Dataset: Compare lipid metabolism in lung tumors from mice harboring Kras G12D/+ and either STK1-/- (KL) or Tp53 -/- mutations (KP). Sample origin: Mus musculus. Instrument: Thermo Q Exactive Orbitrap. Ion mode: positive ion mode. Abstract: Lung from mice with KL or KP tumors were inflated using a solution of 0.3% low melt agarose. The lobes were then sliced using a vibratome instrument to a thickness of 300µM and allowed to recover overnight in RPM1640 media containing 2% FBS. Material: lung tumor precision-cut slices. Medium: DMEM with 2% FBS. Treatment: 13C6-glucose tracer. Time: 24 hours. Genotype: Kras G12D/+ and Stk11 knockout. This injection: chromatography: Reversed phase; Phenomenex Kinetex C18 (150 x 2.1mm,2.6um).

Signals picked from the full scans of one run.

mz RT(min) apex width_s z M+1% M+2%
709.608 11.12 1.5e6 4 - - -
1033.734 11.12 1.2e6 4 1 62 -
750.563 11.12 1.2e6 4 - - -
711.592 11.12 1.2e6 4 - - -
713.598 11.12 8.5e5 7 - - -
1024.677 11.13 2.1e6 5 1 54 -
888.595 11.13 1.2e6 5 1 59 -
852.575 11.13 1.0e6 5 1 75 -
629.541 11.14 1.6e6 4 - - -
512.277 11.14 9.9e5 4 - - -
716.521 11.15 3.4e6 9 1 44 12
769.548 11.15 2.6e6 5 1 46 -
659.512 11.15 2.4e6 4 1 41 -
768.545 11.15 1.6e6 4 - - -
1427.032 11.15 1.3e6 4 - - -
1229.773 11.15 1.3e6 5 1 66 -
808.582 11.15 8.1e5 7 - - -
594.576 11.15 3.5e6 6 - - -
546.309 11.15 8.4e5 5 - - -
755.554 11.16 7.0e6 5 1 51 -
592.569 11.16 4.9e6 6 1 48 -
590.562 11.16 3.9e6 6 1 55 -
589.558 11.16 2.0e6 6 - - -
727.598 11.16 1.8e6 5 1 64 -
780.606 11.16 1.8e6 5 1 47 -
1450.084 11.16 1.7e6 5 1 110 46
902.656 11.16 1.3e6 14 1 58 -
584.541 11.16 1.2e6 6 - - -
765.585 11.16 1.1e6 7 - - -
786.625 11.16 1.1e6 6 1 41 75
777.535 11.16 9.4e5 4 - - -
730.610 11.16 8.7e5 7 - - -
710.541 11.17 5.3e6 8 - - -
1504.077 11.17 4.8e6 4 1 71 40
596.583 11.17 2.3e6 5 1 27 -
586.548 11.17 2.2e6 5 - - -
679.448 11.17 2.0e6 5 1 62 -
1520.040 11.17 1.7e6 5 1 91 61
731.613 11.17 1.6e6 6 - - -
587.552 11.17 1.5e6 5 - - -
725.591 11.17 1.3e6 6 1 69 -
769.598 11.17 1.3e6 4 - - -
733.618 11.17 1.0e6 6 - - -
1428.035 11.17 9.1e5 6 - - -
585.545 11.17 8.7e5 6 - - -
1469.100 11.17 8.3e5 3 - - -
714.555 11.18 8.3e6 7 - - -
712.548 11.18 6.5e6 7 - - -
1515.083 11.18 3.9e6 4 1 71 37
588.555 11.18 3.1e6 5 - - -
1459.068 11.18 2.7e6 5 1 77 65
809.564 11.18 2.6e6 13 1 54 -
890.619 11.18 2.0e6 7 1 66 -
595.579 11.18 1.3e6 7 - - -
1411.047 11.18 8.7e5 6 - - -
1527.064 11.18 8.2e5 4 1 78 56
729.605 11.19 1.7e6 5 - - -
1521.104 11.19 8.8e5 5 1 65 -
716.562 11.20 8.8e6 8 - - -
771.514 11.20 7.6e6 6 1 47 -
711.545 11.20 5.5e6 7 - - -
1408.038 11.20 3.9e6 5 1 83 42
784.618 11.20 1.2e6 5 1 44 -
708.552 11.20 1.0e6 4 1 40 -
1612.090 11.20 1.0e6 4 1 77 -
677.559 11.21 4.3e6 5 1 45 14
722.583 11.21 1.6e6 7 - - -
723.585 11.21 1.6e6 7 - - -
774.564 11.21 2.2e6 8 - - -
1660.089 11.21 1.7e6 3 1 104 -
778.576 11.21 1.1e6 5 - - -
1412.050 11.21 8.9e5 4 - - -
914.573 11.22 3.0e6 5 1 45 19
662.475 11.22 1.9e6 6 - - -
950.817 11.22 1.5e6 19 - - -
933.546 11.22 1.2e6 4 - - -
833.564 11.22 1.1e6 5 - - -
656.550 11.22 9.6e5 5 - - -
830.554 11.23 5.7e6 8 1 56 14
931.600 11.23 5.3e6 5 1 48 -
1477.047 11.23 3.2e6 4 1 73 48
973.795 11.23 1.7e6 31 - - -
837.795 11.23 1.5e6 26 - - -
876.604 11.23 1.4e6 9 - - -
816.619 11.23 8.3e5 21 - - -
1636.090 11.24 2.4e6 5 1 119 47
862.766 11.24 8.3e5 41 - - -
852.553 11.25 6.0e6 5 1 54 -
788.587 11.25 4.3e6 13 1 54 -
829.768 11.25 3.8e6 35 - - -
740.562 11.25 2.1e6 5 - - -
644.591 11.25 1.2e6 6 - - -
1591.078 11.25 1.1e6 5 1 74 -
663.478 11.25 8.9e5 5 - - -
710.511 11.25 8.7e5 6 - - -
812.661 11.25 8.7e5 9 1 61 -
734.540 11.25 8.5e5 3 - - -
734.569 11.25 8.2e5 17 1 68 -
741.565 11.26 3.0e6 4 1 73 95
866.574 11.26 3.0e6 6 - - -
739.558 11.26 2.5e6 5 - - -
1432.038 11.26 1.9e6 6 1 108 -
855.558 11.26 1.8e6 16 - - -
737.552 11.26 1.4e6 4 - - -
772.621 11.26 1.1e6 6 - - -
834.621 11.26 1.1e6 7 1 74 -
642.585 11.26 1.0e6 4 - - -
911.612 11.26 9.8e5 3 1 65 -
735.544 11.26 9.7e5 2 - - -
838.798 11.26 8.5e5 9 - - -
883.600 11.27 4.2e6 6 1 41 18
1774.122 11.27 3.3e6 4 1 102 58
745.578 11.27 1.9e6 5 - - -
738.554 11.27 1.8e6 5 - - -
1456.037 11.27 1.6e6 4 1 106 -
886.821 11.27 1.4e6 12 - - -
641.582 11.27 1.3e6 7 - - -
1615.078 11.27 1.2e6 5 1 121 -
639.574 11.27 1.2e6 4 - - -
1663.108 11.27 1.0e6 7 - - -
646.598 11.27 9.1e5 5 - - -
909.546 11.28 3.8e6 6 1 71 -
693.600 11.28 2.2e6 4 1 42 -
736.548 11.28 1.3e6 5 - - -
896.594 11.28 1.3e6 4 - - -
886.786 11.28 1.2e6 14 1 62 -
1750.120 11.28 1.2e6 5 1 103 -
675.589 11.28 1.0e6 5 - - -
640.577 11.28 8.8e5 8 - - -
750.504 11.28 2.5e6 6 1 46 -
970.785 11.28 2.1e6 28 - - -
913.620 11.28 1.3e6 5 1 76 53
861.764 11.28 1.3e6 32 - - -
867.577 11.28 1.3e6 5 1 71 -
839.802 11.28 1.2e6 24 1 67 -
774.711 11.28 9.9e5 43 - - -
831.775 11.29 3.8e6 29 1 66 87
620.566 11.29 3.3e6 5 1 45 -
822.564 11.29 2.4e6 5 1 53 -
809.605 11.29 2.2e6 4 1 41 -
791.581 11.29 2.2e6 4 - - -
1662.104 11.29 1.1e6 7 - - -
827.663 11.29 1.0e6 8 - - -
583.324 11.29 8.3e5 6 - - -
828.553 11.30 7.9e6 5 1 51 -
727.576 11.30 3.3e6 4 - - -
835.788 11.30 2.4e6 28 1 57 -
787.567 11.30 2.3e6 5 1 66 85
1458.052 11.30 2.3e6 8 - - -
832.568 11.30 1.8e6 7 - - -
786.564 11.30 1.6e6 5 - - -
712.527 11.30 1.4e6 5 - - -
1723.101 11.30 1.3e6 4 1 84 53
800.519 11.30 1.2e6 4 1 61 -
1617.091 11.30 1.1e6 7 - - -
843.815 11.30 8.9e5 25 - - -
867.817 11.30 8.4e5 20 - - -
1527.065 11.30 8.4e5 6 1 79 -
972.791 11.30 8.1e5 19 - - -
654.544 11.31 5.6e6 9 1 43 -
846.594 11.31 3.6e6 5 1 53 23
830.772 11.31 3.0e6 19 - - -
700.549 11.31 1.8e6 5 - - -
699.546 11.31 1.5e6 5 - - -
706.568 11.31 1.4e6 4 - - -
698.542 11.31 1.3e6 4 - - -
649.401 11.31 1.1e6 5 - - -
1482.055 11.31 1.1e6 4 1 116 -
1699.100 11.31 8.7e5 4 1 99 -
823.548 11.32 7.2e6 5 1 53 13
904.635 11.32 6.9e6 7 1 54 20
766.538 11.32 2.7e6 11 1 69 -
843.583 11.32 2.2e6 4 1 31 -
686.475 11.32 2.1e6 5 1 39 -
844.613 11.32 1.8e6 5 1 78 -
775.574 11.32 1.4e6 5 - - -
841.808 11.32 1.2e6 11 - - -
707.572 11.33 1.4e6 5 1 50 62
1618.096 11.33 1.1e6 9 - - -
765.537 11.33 8.7e5 7 - - -
826.558 11.33 8.4e5 6 - - -
1459.056 11.34 2.2e6 7 - - -
1422.053 11.34 1.2e6 4 1 82 -
819.584 11.35 5.4e6 5 1 36 -
742.537 11.35 3.5e6 16 1 45 -
1508.067 11.35 3.0e6 5 1 80 -
769.588 11.35 2.6e6 5 1 33 50
762.563 11.35 2.3e6 5 - - -
1434.052 11.35 2.1e6 9 1 83 35
823.598 11.35 1.8e6 5 1 50 -
1588.089 11.35 1.4e6 6 - - -
1553.080 11.35 1.3e6 7 1 135 65
1566.074 11.35 1.1e6 6 1 72 -
736.490 11.35 3.9e6 6 1 33 -
765.574 11.35 3.4e6 6 1 73 104
764.571 11.35 3.2e6 5 - - -
763.567 11.35 3.1e6 6 - - -
802.558 11.35 2.6e6 5 1 36 -
776.521 11.35 1.6e6 5 1 54 -
739.500 11.35 1.5e6 4 1 38 -
